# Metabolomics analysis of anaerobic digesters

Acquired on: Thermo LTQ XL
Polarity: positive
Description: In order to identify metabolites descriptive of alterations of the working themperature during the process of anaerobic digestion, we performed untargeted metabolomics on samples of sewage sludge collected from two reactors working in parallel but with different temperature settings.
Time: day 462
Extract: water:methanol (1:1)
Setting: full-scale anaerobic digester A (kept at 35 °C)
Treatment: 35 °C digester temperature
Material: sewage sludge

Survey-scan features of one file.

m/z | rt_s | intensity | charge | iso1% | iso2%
186.988 | 647 | 9.8e4 | - | - | -
187.003 | 647 | 8.0e4 | - | - | -
269.013 | 647 | 4.9e4 | - | - | -
186.998 | 648 | 2.4e5 | - | - | -
268.986 | 648 | 4.9e4 | - | - | -
246.951 | 648 | 3.6e4 | - | - | -
187.009 | 648 | 3.5e4 | - | - | -
331.081 | 649 | 4.5e4 | - | - | -
408.960 | 649 | 3.7e4 | - | - | -
187.006 | 649 | 3.5e4 | - | - | -
93.809 | 649 | 1.5e4 | - | - | -
105.023 | 650 | 8.4e4 | - | - | -
374.963 | 650 | 3.8e4 | - | - | -
105.117 | 650 | 2.1e4 | - | - | -
164.948 | 650 | 2.1e4 | - | - | -
120.519 | 650 | 1.6e4 | - | - | -
82.026 | 651 | 1.0e5 | - | - | -
104.984 | 651 | 6.2e4 | - | - | -
186.978 | 651 | 2.8e4 | - | - | -
60.044 | 652 | 2.4e5 | - | - | -
268.993 | 653 | 1.3e5 | - | - | -
351.009 | 653 | 3.1e4 | - | - | -
371.079 | 653 | 2.6e4 | - | - | -
82.945 | 654 | 4.3e4 | - | - | -
492.932 | 654 | 3.4e4 | - | - | -
64.008 | 654 | 2.6e4 | - | - | -
392.096 | 654 | 1.9e4 | - | - | -
186.970 | 654 | 1.9e4 | - | - | -
451.016 | 654 | 1.4e4 | - | - | -
246.923 | 654 | 1.5e5 | - | - | -
311.095 | 654 | 1.3e4 | - | - | -
142.938 | 656 | 2.6e5 | - | - | -
121.974 | 656 | 2.4e4 | - | - | -
328.926 | 657 | 8.9e4 | - | - | -
410.929 | 657 | 4.2e4 | - | - | -
269.009 | 657 | 3.1e4 | - | - | -
350.991 | 657 | 1.8e4 | - | - | -
164.920 | 658 | 1.8e5 | - | - | -
244.954 | 658 | 1.1e5 | - | - | -
269.014 | 658 | 2.4e4 | - | - | -
310.099 | 658 | 2.3e4 | - | - | -
187.010 | 658 | 2.0e4 | - | - | -
194.688 | 658 | 1.2e4 | - | - | -
187.004 | 659 | 5.3e4 | - | - | -
88.075 | 659 | 4.8e4 | - | - | -
268.980 | 659 | 2.9e4 | - | - | -
490.962 | 659 | 2.8e4 | - | - | -
432.979 | 659 | 2.1e4 | - | - | -
350.993 | 659 | 1.7e4 | - | - | -
268.103 | 659 | 1.5e4 | - | - | -
410.930 | 660 | 5.4e4 | - | - | -
597.172 | 660 | 3.2e4 | - | - | -
331.081 | 661 | 5.1e4 | - | - | -
187.008 | 661 | 3.7e4 | - | - | -
258.131 | 661 | 2.8e4 | - | - | -
269.012 | 661 | 2.5e4 | - | - | -
414.077 | 661 | 2.3e4 | - | - | -
351.009 | 661 | 1.9e4 | - | - | -
147.022 | 661 | 1.8e4 | - | - | -
351.012 | 661 | 1.6e4 | - | - | -
576.086 | 662 | 3.8e4 | - | - | -
164.029 | 662 | 2.5e4 | - | - | -
308.086 | 662 | 1.9e4 | - | - | -
90.976 | 662 | 1.5e4 | - | - | -
104.987 | 664 | 6.3e4 | - | - | -
186.975 | 664 | 2.1e4 | - | - | -
187.009 | 664 | 2.0e4 | - | - | -
105.017 | 664 | 1.4e4 | - | - | -
162.950 | 665 | 6.8e4 | - | - | -
226.988 | 665 | 6.0e4 | - | - | -
286.118 | 665 | 3.8e4 | - | - | -
105.001 | 665 | 3.6e4 | - | - | -
59.060 | 666 | 4.1e5 | - | - | -
325.069 | 666 | 3.5e4 | - | - | -
186.999 | 667 | 1.1e5 | - | - | -
122.964 | 667 | 2.4e4 | - | - | -
60.044 | 668 | 3.4e5 | - | - | -
128.953 | 668 | 4.7e4 | - | - | -
106.996 | 668 | 2.2e4 | - | - | -
524.623 | 668 | 1.8e4 | - | - | -
287.116 | 669 | 9.9e4 | - | - | -
426.987 | 669 | 3.9e4 | - | - | -
331.077 | 669 | 3.7e4 | - | - | -
74.096 | 669 | 2.8e4 | - | - | -
658.090 | 669 | 2.7e4 | - | - | -
104.972 | 669 | 1.4e4 | - | - | -
443.628 | 670 | 3.1e4 | - | - | -
615.183 | 670 | 2.8e4 | - | - | -
453.136 | 670 | 2.1e4 | - | - | -
330.060 | 670 | 1.7e4 | - | - | -
80.948 | 671 | 1.3e5 | - | - | -
62.981 | 671 | 2.7e4 | - | - | -
310.099 | 671 | 2.7e4 | - | - | -
391.102 | 671 | 2.0e4 | - | - | -
146.094 | 671 | 1.3e4 | - | - | -
410.930 | 672 | 1.5e4 | - | - | -
288.117 | 672 | 1.2e4 | - | - | -
186.991 | 673 | 8.2e4 | - | - | -
347.032 | 673 | 2.6e4 | - | - | -
187.007 | 673 | 1.5e4 | - | - | -
254.982 | 673 | 1.4e4 | - | - | -
187.004 | 674 | 3.3e4 | - | - | -
186.988 | 674 | 2.7e4 | - | - | -
106.971 | 674 | 2.3e4 | - | - | -
375.250 | 674 | 1.9e4 | - | - | -
88.075 | 674 | 6.9e4 | - | - | -
308.088 | 674 | 2.7e4 | - | - | -
107.966 | 674 | 1.3e4 | - | - | -
452.634 | 675 | 4.5e4 | 1 | 32 | -
120.963 | 675 | 1.8e4 | - | - | -
65.012 | 675 | 1.5e4 | - | - | -
158.996 | 675 | 1.4e4 | - | - | -
412.080 | 676 | 2.4e5 | - | - | -
494.083 | 676 | 1.2e5 | - | - | -
292.959 | 676 | 5.9e4 | - | - | -
178.125 | 676 | 5.0e4 | - | - | -
325.073 | 676 | 4.8e4 | - | - | -
595.196 | 676 | 3.4e4 | - | - | -
530.981 | 676 | 2.8e4 | - | - | -
194.691 | 676 | 1.6e4 | - | - | -
93.809 | 676 | 1.5e4 | - | - | -
456.966 | 676 | 1.2e4 | - | - | -
262.981 | 677 | 9.8e4 | - | - | -
448.978 | 677 | 4.9e4 | - | - | -
269.006 | 677 | 2.1e4 | - | - | -
268.983 | 677 | 1.9e4 | - | - | -
330.060 | 677 | 1.5e4 | - | - | -
450.649 | 678 | 7.1e4 | 2 | 58 | -
463.625 | 678 | 3.3e4 | 2 | 42 | -
173.788 | 678 | 1.9e4 | - | - | -
156.042 | 678 | 1.8e4 | - | - | -
392.095 | 678 | 1.8e4 | - | - | -
106.045 | 678 | 1.5e4 | - | - | -
186.978 | 678 | 1.4e4 | - | - | -
106.086 | 678 | 1.2e4 | - | - | -
104.976 | 679 | 4.1e4 | - | - | -
105.007 | 679 | 3.6e4 | - | - | -
332.074 | 679 | 3.6e4 | - | - | -
121.974 | 679 | 2.0e4 | - | - | -
386.073 | 679 | 1.6e4 | - | - | -
368.974 | 679 | 1.4e4 | - | - | -
287.116 | 680 | 1.3e5 | - | - | -
187.004 | 680 | 2.3e4 | - | - | -
495.087 | 680 | 2.1e4 | - | - | -
104.976 | 681 | 4.2e4 | - | - | -
96.921 | 681 | 3.1e4 | - | - | -
165.109 | 681 | 3.0e4 | - | - | -
187.032 | 681 | 1.4e4 | - | - | -
268.984 | 681 | 1.4e4 | - | - | -
164.947 | 681 | 1.4e4 | - | - | -
308.101 | 682 | 6.4e4 | - | - | -
82.026 | 682 | 6.2e4 | - | - | -
105.110 | 682 | 3.4e4 | - | - | -
539.253 | 682 | 2.2e4 | - | - | -
104.108 | 682 | 1.7e4 | - | - | -
186.991 | 683 | 5.4e4 | - | - | -
82.945 | 683 | 3.5e4 | - | - | -
105.007 | 683 | 3.0e4 | - | - | -
106.971 | 683 | 2.7e4 | - | - | -
371.079 | 683 | 2.4e4 | - | - | -
580.256 | 683 | 2.3e4 | - | - | -
247.129 | 683 | 2.2e4 | - | - | -
453.082 | 683 | 2.0e4 | - | - | -
308.107 | 683 | 1.9e4 | - | - | -
254.983 | 683 | 1.1e4 | - | - | -
279.159 | 683 | 9.8e3 | - | - | -
483.622 | 686 | 3.0e4 | - | - | -
451.648 | 686 | 1.7e4 | - | - | -
186.958 | 686 | 1.2e4 | - | - | -
390.099 | 687 | 2.2e5 | - | - | -
453.136 | 687 | 2.2e4 | - | - | -
268.188 | 687 | 1.2e4 | - | - | -
366.975 | 688 | 1.3e5 | - | - | -
260.927 | 688 | 3.1e4 | - | - | -
285.975 | 688 | 2.9e4 | - | - | -
65.012 | 688 | 2.3e4 | - | - | -
413.079 | 688 | 1.9e4 | - | - | -
524.622 | 688 | 1.6e4 | - | - | -
105.007 | 689 | 3.5e4 | - | - | -
64.008 | 689 | 2.4e4 | - | - | -
375.250 | 689 | 2.2e4 | - | - | -
443.628 | 689 | 1.8e4 | - | - | -
261.144 | 689 | 1.1e4 | - | - | -
60.044 | 689 | 3.7e5 | - | - | -
392.094 | 689 | 1.6e4 | - | - | -
105.110 | 690 | 3.3e4 | - | - | -
570.334 | 690 | 1.5e4 | - | - | -
368.973 | 690 | 1.3e4 | - | - | -
388.036 | 690 | 1.1e4 | - | - | -
391.103 | 691 | 2.8e4 | - | - | -
510.057 | 691 | 2.0e4 | - | - | -
326.066 | 692 | 6.6e4 | - | - | -
260.928 | 692 | 2.8e4 | - | - | -
371.079 | 692 | 1.7e4 | - | - | -
311.095 | 692 | 1.4e4 | - | - | -
464.127 | 692 | 1.3e4 | - | - | -
344.984 | 693 | 7.1e4 | - | - | -
406.072 | 693 | 5.5e4 | - | - | -
308.103 | 693 | 4.0e4 | - | - | -
242.961 | 693 | 1.8e4 | - | - | -
